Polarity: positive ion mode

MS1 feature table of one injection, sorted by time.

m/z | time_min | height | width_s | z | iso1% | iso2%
779.088 | 4.18 | 4.1e4 | 2 | - | - | -
555.927 | 4.18 | 4.0e4 | 2 | - | - | -
557.619 | 4.18 | 3.9e4 | 2 | - | - | -
772.269 | 4.18 | 3.8e4 | 2 | - | - | -
771.079 | 4.18 | 3.8e4 | 2 | - | - | -
779.878 | 4.18 | 3.8e4 | 2 | - | - | -
656.901 | 4.18 | 3.6e4 | 2 | - | - | -
635.216 | 4.18 | 3.6e4 | 3 | - | - | -
958.341 | 4.18 | 3.5e4 | 2 | 2 | 78 | -
649.736 | 4.18 | 3.4e4 | 2 | - | - | -
647.376 | 4.18 | 3.1e4 | 2 | - | - | -
552.924 | 4.18 | 2.9e4 | 1 | - | - | -
969.599 | 4.18 | 2.8e4 | 2 | - | - | -
649.232 | 4.18 | 2.5e4 | 2 | - | - | -
647.554 | 4.18 | 2.5e4 | 2 | - | - | -
970.587 | 4.18 | 2.4e4 | 1 | - | - | -
660.241 | 4.18 | 6.0e4 | 2 | 3 | 133 | -
653.902 | 4.18 | 5.9e4 | 2 | 3 | 89 | -
659.749 | 4.18 | 5.9e4 | 2 | 3 | 64 | -
562.491 | 4.18 | 5.7e4 | 3 | - | - | -
563.205 | 4.18 | 5.3e4 | 2 | - | - | -
652.901 | 4.18 | 5.2e4 | 2 | 3 | 180 | -
771.283 | 4.18 | 5.1e4 | 3 | - | - | -
780.279 | 4.18 | 5.0e4 | 2 | - | - | -
563.771 | 4.18 | 4.7e4 | 2 | - | - | -
562.351 | 4.18 | 4.7e4 | 2 | - | - | -
780.082 | 4.18 | 4.6e4 | 2 | - | - | -
650.233 | 4.18 | 4.6e4 | 3 | - | - | -
642.891 | 4.18 | 4.3e4 | 2 | 3 | 79 | -
572.638 | 4.18 | 4.2e4 | 2 | - | - | -
654.730 | 4.18 | 4.2e4 | 2 | - | - | -
652.083 | 4.18 | 4.1e4 | 2 | 3 | 169 | -
567.935 | 4.18 | 4.1e4 | 2 | - | - | -
563.342 | 4.18 | 3.9e4 | 2 | - | - | -
560.774 | 4.18 | 3.7e4 | 2 | - | - | -
656.730 | 4.18 | 3.7e4 | 2 | - | - | -
559.782 | 4.18 | 3.5e4 | 1 | - | - | -
657.734 | 4.18 | 3.4e4 | 2 | - | - | -
565.629 | 4.18 | 3.2e4 | 2 | - | - | -
651.227 | 4.18 | 3.1e4 | 2 | - | - | -
